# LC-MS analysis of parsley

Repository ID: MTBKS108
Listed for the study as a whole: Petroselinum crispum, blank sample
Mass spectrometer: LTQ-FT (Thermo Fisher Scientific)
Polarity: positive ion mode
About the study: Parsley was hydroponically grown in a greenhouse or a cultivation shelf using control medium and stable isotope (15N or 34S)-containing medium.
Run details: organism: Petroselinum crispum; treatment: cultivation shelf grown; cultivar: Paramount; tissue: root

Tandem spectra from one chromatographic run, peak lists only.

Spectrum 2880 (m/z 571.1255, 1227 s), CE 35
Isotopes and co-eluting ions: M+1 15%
379.1512 | 0.58
391.3943 | 0.05
439.0507 | 0.07
535.1295 | 0.15
553.0799 | 1.00

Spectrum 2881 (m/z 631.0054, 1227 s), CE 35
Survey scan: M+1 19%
421.1487 | 0.12
437.9781 | 0.13
439.0746 | 1.00

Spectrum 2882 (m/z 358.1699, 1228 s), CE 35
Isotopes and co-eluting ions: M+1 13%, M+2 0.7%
167.0614 | 0.06
185.0268 | 0.26
208.8778 | 0.18
210.0759 | 0.06
230.1444 | 0.09
253.1090 | 0.05
258.7777 | 0.27
259.8008 | 0.10
294.8682 | 1.00
296.0415 | 0.39
312.9184 | 0.04
339.1473 | 0.05
341.3263 | 0.24
342.0611 | 0.26

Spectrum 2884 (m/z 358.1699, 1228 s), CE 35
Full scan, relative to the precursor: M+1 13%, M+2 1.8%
150.0568 | 0.06
167.0070 | 0.07
185.0625 | 0.26
208.9254 | 0.10
230.0795 | 0.10
257.9565 | 0.05
258.8983 | 0.18
259.9312 | 0.10
294.8503 | 1.00
295.9669 | 0.52
296.9194 | 0.05
313.0316 | 0.06
340.2110 | 0.13
340.8933 | 0.96
341.7974 | 0.21

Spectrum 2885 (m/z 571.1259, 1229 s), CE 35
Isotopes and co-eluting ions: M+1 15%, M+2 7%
379.2086 | 0.73
397.3004 | 0.04
424.2907 | 0.07
467.1658 | 0.07
535.1146 | 0.12
552.6890 | 0.13
553.3103 | 1.00

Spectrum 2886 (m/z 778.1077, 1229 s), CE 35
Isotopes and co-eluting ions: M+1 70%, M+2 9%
325.8557 | 0.64
334.3400 | 0.37
394.1929 | 0.19
586.4025 | 1.00
715.3950 | 0.32
758.2077 | 0.96

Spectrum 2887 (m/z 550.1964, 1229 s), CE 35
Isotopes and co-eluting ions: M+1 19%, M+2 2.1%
225.9571 | 0.15
262.8113 | 0.56
340.0813 | 0.30
358.7880 | 0.08
405.2065 | 0.10
419.0624 | 0.09
420.0036 | 0.67
427.2939 | 0.81
436.2791 | 0.10
443.1302 | 0.29
447.4766 | 0.08
462.2126 | 0.05
463.2317 | 0.08
491.7172 | 0.16
505.3843 | 0.25
506.3585 | 0.22
521.2099 | 1.00
532.4834 | 0.17
533.2728 | 0.64

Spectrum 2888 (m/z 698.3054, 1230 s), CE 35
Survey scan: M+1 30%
216.9083 | 0.14
410.8812 | 0.76
462.8737 | 0.16
473.1791 | 0.16
490.9731 | 0.15
525.5963 | 0.67
600.9450 | 0.37
609.1119 | 1.00
652.9470 | 0.11
680.4417 | 0.18

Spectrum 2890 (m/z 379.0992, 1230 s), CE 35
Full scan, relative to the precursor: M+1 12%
112.0053 | 0.07
128.8437 | 0.08
204.0948 | 0.05
233.1460 | 0.06
233.9154 | 0.05
244.9922 | 0.07
247.1204 | 0.55
249.0435 | 0.08
249.9754 | 0.15
272.1320 | 0.09
289.9202 | 0.13
305.1238 | 0.26
313.9273 | 0.19
316.1196 | 0.07
316.8878 | 0.08
319.2101 | 0.06
331.0978 | 0.18
333.0148 | 0.11
342.2086 | 0.13
360.1504 | 0.14
361.1180 | 1.00
370.2195 | 0.14
370.8331 | 0.06

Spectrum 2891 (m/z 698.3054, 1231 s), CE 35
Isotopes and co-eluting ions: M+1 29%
370.1871 | 0.12
567.0125 | 0.26
610.7887 | 0.84
654.9306 | 1.00

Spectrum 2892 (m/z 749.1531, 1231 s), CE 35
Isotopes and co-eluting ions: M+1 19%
372.9007 | 0.15
379.3912 | 0.31
409.2339 | 1.00
553.3798 | 0.30
556.9272 | 0.15

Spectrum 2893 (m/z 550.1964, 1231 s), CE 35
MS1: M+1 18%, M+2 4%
308.1497 | 0.11
339.7143 | 0.44
341.1426 | 0.28
358.8785 | 0.49
362.9601 | 0.37
395.1069 | 0.23
418.2325 | 0.20
436.2263 | 0.30
445.1013 | 0.09
454.2640 | 0.48
488.9882 | 0.13
522.7031 | 0.16
533.0172 | 1.00
534.0473 | 0.33

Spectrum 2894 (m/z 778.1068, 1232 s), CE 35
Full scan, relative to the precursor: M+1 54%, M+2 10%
399.3730 | 1.00
519.3761 | 0.28

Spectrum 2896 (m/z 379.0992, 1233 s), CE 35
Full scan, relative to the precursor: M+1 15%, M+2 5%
173.0358 | 0.07
181.2227 | 0.06
193.0147 | 0.04
217.0841 | 0.07
235.0642 | 0.09
240.1596 | 0.04
247.1637 | 1.00
250.1718 | 0.19
267.8264 | 0.10
272.1665 | 0.20
276.9350 | 0.10
288.9130 | 0.26
297.9231 | 0.08
305.2360 | 0.44
313.1407 | 0.06
313.9338 | 0.12
317.1501 | 0.09
321.2694 | 0.16
323.2025 | 0.05
331.2398 | 0.10
333.2950 | 0.09
334.1950 | 0.23
348.0331 | 0.04
350.9347 | 0.06
355.6842 | 0.09
360.1497 | 0.62
361.1552 | 0.76
369.3534 | 0.10

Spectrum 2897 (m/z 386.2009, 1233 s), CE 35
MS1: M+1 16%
132.1354 | 0.06
135.9353 | 0.14
165.0888 | 0.36
177.9305 | 0.07
182.1387 | 1.00
208.1982 | 0.05
209.1392 | 0.10
223.8866 | 0.26
240.8337 | 0.08
257.2498 | 0.10
259.1830 | 0.08
280.1226 | 0.05
294.9233 | 0.48
313.3846 | 0.07
324.7133 | 0.04
340.7968 | 0.06
341.9442 | 0.15
350.2773 | 0.13
362.8119 | 0.06
368.1461 | 0.05
369.2552 | 0.07
371.0949 | 0.05

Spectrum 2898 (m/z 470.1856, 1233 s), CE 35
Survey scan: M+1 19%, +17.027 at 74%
176.8884 | 0.07
216.0441 | 0.07
218.9618 | 0.05
238.0300 | 0.11
251.2959 | 0.04
252.1605 | 0.06
256.0963 | 0.10
262.2085 | 0.09
264.8749 | 0.05
274.0984 | 0.65
335.1946 | 0.05
337.8488 | 0.17
386.0939 | 0.09
403.3815 | 0.08
433.5262 | 0.08
434.1270 | 0.27
451.0509 | 0.10
452.0609 | 1.00

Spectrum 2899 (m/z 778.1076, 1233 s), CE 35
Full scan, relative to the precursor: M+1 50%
455.2944 | 0.22
519.5435 | 0.24
543.0359 | 0.09
667.8168 | 1.00
715.5976 | 0.65
760.3967 | 0.13

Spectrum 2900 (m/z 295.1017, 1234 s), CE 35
97.0300 | 0.42
114.9309 | 0.95
126.9927 | 0.14
132.0835 | 0.04
132.9178 | 0.40
144.9956 | 0.49
162.9914 | 0.11
168.9709 | 0.11
174.0104 | 0.28
175.0789 | 0.18
205.1531 | 0.10
216.9145 | 0.07
223.1314 | 0.10
228.0632 | 0.06
241.0948 | 0.42
248.9985 | 0.32
250.0284 | 0.09
250.9246 | 0.05
259.0221 | 1.00
266.1759 | 0.04
266.9608 | 0.07
277.2220 | 0.72

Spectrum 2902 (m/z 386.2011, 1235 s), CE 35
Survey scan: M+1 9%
115.0574 | 0.10
127.0753 | 0.12
132.1260 | 0.14
133.1075 | 0.27
136.1500 | 0.15
164.8471 | 0.31
182.0091 | 1.00
208.2442 | 0.10
241.1225 | 0.18
246.1282 | 0.06
246.9845 | 0.06
255.2868 | 0.06
256.1657 | 0.06
259.2192 | 0.10
290.0698 | 0.06
294.3506 | 0.22
295.0882 | 0.76
319.1398 | 0.09
324.9608 | 0.09
340.3039 | 0.21
342.1402 | 0.10
351.4156 | 0.08
363.7213 | 0.18
366.1987 | 0.16
367.2563 | 0.11
367.9799 | 0.37
368.9596 | 0.07
371.3490 | 0.07

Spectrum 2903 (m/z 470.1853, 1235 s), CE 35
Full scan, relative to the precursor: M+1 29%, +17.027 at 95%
202.1437 | 0.04
219.1520 | 0.05
238.0592 | 0.16
251.0370 | 0.05
262.0139 | 0.06
274.0874 | 0.24
295.1771 | 0.04
338.1960 | 0.12
341.1503 | 0.10
415.9372 | 0.08
424.1554 | 0.12
425.6808 | 0.05
433.9736 | 0.36
452.2201 | 1.00
453.5100 | 0.04
455.8411 | 0.12

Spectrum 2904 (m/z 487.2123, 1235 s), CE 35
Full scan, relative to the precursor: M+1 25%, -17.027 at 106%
147.0514 | 1.00
196.0196 | 0.07
260.9469 | 0.09
297.9698 | 0.05
331.0847 | 0.10
336.2142 | 0.04
369.9016 | 0.07
371.1966 | 0.09
377.1688 | 0.06
397.1731 | 0.13
443.2500 | 0.21
455.2360 | 0.13
468.8643 | 0.27
470.2583 | 0.15

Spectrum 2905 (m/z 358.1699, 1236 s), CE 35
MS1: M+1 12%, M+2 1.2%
127.0522 | 0.05
162.9274 | 0.08
179.9969 | 0.11
198.0909 | 0.06
209.8839 | 0.05
213.0033 | 0.06
228.1472 | 0.05
250.2686 | 0.05
256.0035 | 0.09
259.1530 | 0.09
259.9165 | 0.14
260.8943 | 0.08
270.1862 | 0.08
271.1783 | 0.15
272.0057 | 0.07
276.9194 | 0.05
288.9841 | 0.14
294.1382 | 0.70
294.8975 | 0.22
295.9348 | 0.78
296.9812 | 0.56
306.8810 | 0.10
315.2853 | 0.08
324.1300 | 0.21
324.9012 | 1.00
340.7559 | 0.06
341.7362 | 0.91
342.9084 | 0.99

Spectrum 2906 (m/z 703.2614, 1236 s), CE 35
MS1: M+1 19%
316.3410 | 0.27
339.8752 | 0.25
345.0181 | 0.50
362.1614 | 0.28
363.1273 | 0.25
391.4530 | 0.17
448.2258 | 0.40
464.9409 | 0.29
511.1948 | 0.95
612.3906 | 0.34
668.2188 | 1.00
685.2384 | 0.97

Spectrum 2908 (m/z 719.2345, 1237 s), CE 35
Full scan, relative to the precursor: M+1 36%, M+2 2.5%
361.0065 | 0.11
374.3139 | 0.70
515.7121 | 0.16
526.3352 | 1.00
672.9279 | 0.33
675.1453 | 0.18

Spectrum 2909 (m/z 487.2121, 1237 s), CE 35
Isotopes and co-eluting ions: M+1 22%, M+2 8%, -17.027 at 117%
145.9529 | 0.07
147.0051 | 1.00
213.1038 | 0.07
309.3674 | 0.10
317.3033 | 0.05
356.2658 | 0.10
382.2071 | 0.13
383.0117 | 0.16
385.1410 | 0.07
396.0376 | 0.06
422.8216 | 0.09
468.8229 | 0.05
469.6945 | 0.09

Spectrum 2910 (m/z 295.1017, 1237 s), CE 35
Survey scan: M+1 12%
97.0054 | 0.28
114.9289 | 0.74
127.0231 | 0.07
132.9346 | 0.36
145.0301 | 0.34
160.9527 | 0.05
169.0473 | 0.12
173.9981 | 0.12
175.0583 | 0.14
205.0914 | 0.19
216.9731 | 0.04
223.1215 | 0.09
228.1288 | 0.13
228.8969 | 0.05
240.9856 | 0.31
248.9656 | 0.20
251.0902 | 0.04
258.9512 | 1.00
271.2228 | 0.14
276.3100 | 0.20
277.0739 | 0.71

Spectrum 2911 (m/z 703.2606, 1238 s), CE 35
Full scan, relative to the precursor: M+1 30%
230.8070 | 0.09
259.1298 | 0.20
362.6786 | 1.00
363.4507 | 0.42
510.7902 | 0.29
513.4199 | 0.18
532.4420 | 0.77
571.3238 | 0.56
586.2935 | 0.07
590.3398 | 0.19
615.2750 | 0.15
659.1326 | 0.08

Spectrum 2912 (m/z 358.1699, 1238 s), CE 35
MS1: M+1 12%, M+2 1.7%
114.9313 | 0.06
198.0587 | 0.08
208.8959 | 0.04
209.8532 | 0.05
258.9479 | 0.12
259.7448 | 0.13
260.7833 | 0.15
271.1206 | 0.15
288.9799 | 0.13
294.3052 | 0.83
295.8365 | 0.58
296.8858 | 0.44
307.0688 | 0.04
316.1510 | 0.06
324.2429 | 0.13
324.9727 | 1.00
337.1291 | 0.10
340.3113 | 0.05
341.7552 | 0.51
342.8882 | 0.86

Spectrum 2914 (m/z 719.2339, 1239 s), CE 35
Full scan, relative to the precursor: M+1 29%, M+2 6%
318.9163 | 0.56
485.1913 | 0.50
509.7591 | 0.18
527.2103 | 1.00
539.0729 | 0.31
552.9455 | 0.48
590.0024 | 0.28
675.0632 | 0.71

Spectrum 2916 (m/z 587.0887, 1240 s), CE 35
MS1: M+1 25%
365.0805 | 0.10
395.1589 | 1.00
455.1708 | 0.12

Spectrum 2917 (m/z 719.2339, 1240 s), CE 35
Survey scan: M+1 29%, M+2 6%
360.0190 | 0.08
379.9468 | 0.06
477.0579 | 0.15
485.2271 | 0.13
507.0903 | 0.11
558.3254 | 0.06
589.3815 | 1.00
690.4282 | 0.13

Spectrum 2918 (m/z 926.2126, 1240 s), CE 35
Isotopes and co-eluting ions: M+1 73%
299.1332 | 1.00
612.2215 | 0.51

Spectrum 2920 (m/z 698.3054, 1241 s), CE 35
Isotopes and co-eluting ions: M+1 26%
254.8377 | 0.18
295.0269 | 0.23
471.7134 | 0.55
474.3116 | 0.37
493.1433 | 0.73
535.8772 | 0.22
652.4996 | 1.00
655.1844 | 0.30
680.5645 | 0.55

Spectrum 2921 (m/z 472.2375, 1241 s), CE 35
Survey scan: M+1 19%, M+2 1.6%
241.8622 | 0.05
258.9603 | 0.13
264.0249 | 1.00
265.0412 | 0.28
295.0168 | 0.36
337.2918 | 0.11
338.8543 | 0.09
340.2645 | 0.22
344.2376 | 0.04
369.3587 | 0.05
383.4535 | 0.05
387.2575 | 0.04
412.8468 | 0.04
426.3443 | 0.09
427.2460 | 0.12
436.2144 | 0.07
454.2005 | 0.13
455.0510 | 0.06

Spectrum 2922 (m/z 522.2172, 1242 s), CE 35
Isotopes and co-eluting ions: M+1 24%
165.0204 | 0.16
182.0640 | 1.00
352.2604 | 0.15

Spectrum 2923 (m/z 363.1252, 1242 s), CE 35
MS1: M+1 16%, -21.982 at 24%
132.0967 | 0.07
165.1514 | 0.06
166.9793 | 0.06
185.0380 | 0.07
201.1194 | 0.04
211.0479 | 0.05
229.2022 | 0.09
231.1874 | 0.58
234.1965 | 0.07
250.8662 | 0.06
272.0169 | 0.06
273.0943 | 0.41
275.2533 | 0.25
281.0020 | 0.23
299.2622 | 0.06
315.1956 | 0.31
317.1212 | 0.24
318.3532 | 0.17
326.7368 | 0.19
333.0764 | 0.60
334.9050 | 0.07
342.2416 | 0.07
344.2144 | 0.20
345.2036 | 1.00
346.0271 | 0.12

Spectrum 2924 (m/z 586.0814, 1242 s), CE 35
365.1651 | 0.09
395.2015 | 1.00
455.2297 | 0.16

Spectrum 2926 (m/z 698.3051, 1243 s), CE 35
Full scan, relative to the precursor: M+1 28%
233.1509 | 0.23
522.0195 | 0.57
535.4571 | 0.43
536.2269 | 0.35
550.0058 | 0.26
564.6775 | 0.51
609.6899 | 1.00

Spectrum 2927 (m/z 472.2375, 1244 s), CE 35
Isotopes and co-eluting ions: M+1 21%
208.8725 | 0.05
258.7964 | 0.15
264.0374 | 1.00
265.1378 | 0.08
295.2099 | 0.16
331.2516 | 0.05
368.1309 | 0.27
368.9225 | 0.22
454.5532 | 0.07
455.3877 | 0.14

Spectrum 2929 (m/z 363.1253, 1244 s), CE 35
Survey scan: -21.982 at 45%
184.8466 | 0.10
196.8256 | 0.09
215.0269 | 0.13
229.1135 | 0.13
231.0970 | 0.68
232.1823 | 0.12
235.2965 | 0.16
260.8936 | 0.22
273.0373 | 0.58
274.9921 | 0.34
275.7585 | 0.17
280.1870 | 0.18
281.0748 | 0.35
282.2241 | 0.08
296.3452 | 0.26
297.0795 | 0.12
301.1241 | 0.17
302.2113 | 0.08
303.0773 | 0.20
315.0426 | 0.76
316.9975 | 0.70
321.9731 | 0.12
327.1179 | 0.13
332.9081 | 0.87
344.2047 | 0.54
345.0722 | 1.00
347.0520 | 0.12
355.0533 | 0.12

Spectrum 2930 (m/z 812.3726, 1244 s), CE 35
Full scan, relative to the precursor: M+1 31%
410.3875 | 0.46
714.0702 | 1.00

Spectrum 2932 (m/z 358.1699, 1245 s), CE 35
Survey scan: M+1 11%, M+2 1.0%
114.9939 | 0.06
208.9771 | 0.10
257.9276 | 0.04
258.8732 | 0.28
294.8397 | 1.00

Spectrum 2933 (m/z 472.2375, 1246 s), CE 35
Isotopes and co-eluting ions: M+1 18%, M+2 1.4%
174.1429 | 0.10
258.7616 | 0.17
264.0899 | 1.00
294.9196 | 0.29
339.8860 | 0.09
368.0773 | 0.06
426.2102 | 0.06

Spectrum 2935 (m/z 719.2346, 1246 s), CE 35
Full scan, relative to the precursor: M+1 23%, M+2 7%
226.7485 | 0.31
630.7983 | 1.00

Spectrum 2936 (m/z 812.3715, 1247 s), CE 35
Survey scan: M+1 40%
619.1108 | 1.00
680.1984 | 0.40
748.0925 | 0.73

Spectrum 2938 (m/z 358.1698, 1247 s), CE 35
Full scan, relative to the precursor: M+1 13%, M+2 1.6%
114.9210 | 0.07
208.9272 | 0.13
258.1049 | 0.09
258.8199 | 0.31
294.1946 | 0.18
294.9336 | 1.00
339.9573 | 0.07
340.7296 | 0.43

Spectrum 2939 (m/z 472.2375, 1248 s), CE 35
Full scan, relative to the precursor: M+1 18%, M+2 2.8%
174.1745 | 0.05
258.8739 | 0.10
264.0372 | 1.00
295.0573 | 0.26
340.0781 | 0.05
368.0155 | 0.16

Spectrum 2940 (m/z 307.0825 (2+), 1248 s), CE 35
129.9651 | 0.80
242.7011 | 0.28
269.7099 | 0.40
275.6489 | 0.48
298.5767 | 0.73
299.2271 | 0.07
355.1386 | 1.00
356.1585 | 0.08
381.0959 | 0.07
409.2242 | 0.13
484.1642 | 0.61
485.2846 | 0.05
538.2015 | 0.16

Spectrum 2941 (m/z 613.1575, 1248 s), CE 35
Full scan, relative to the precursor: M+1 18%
355.1503 | 0.83
409.2023 | 0.04
466.3530 | 0.06
484.1848 | 1.00
595.2521 | 0.27

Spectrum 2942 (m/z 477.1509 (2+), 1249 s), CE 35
307.1087 | 1.00
613.2804 | 0.10

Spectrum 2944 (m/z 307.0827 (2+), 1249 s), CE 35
129.9450 | 0.82
242.5738 | 0.21
243.1749 | 0.05
269.6161 | 0.30
275.5936 | 0.45
298.6343 | 0.83
355.1652 | 1.00
356.1420 | 0.06
381.0708 | 0.04
409.1519 | 0.15
484.2005 | 0.56
485.3161 | 0.05
538.2663 | 0.15
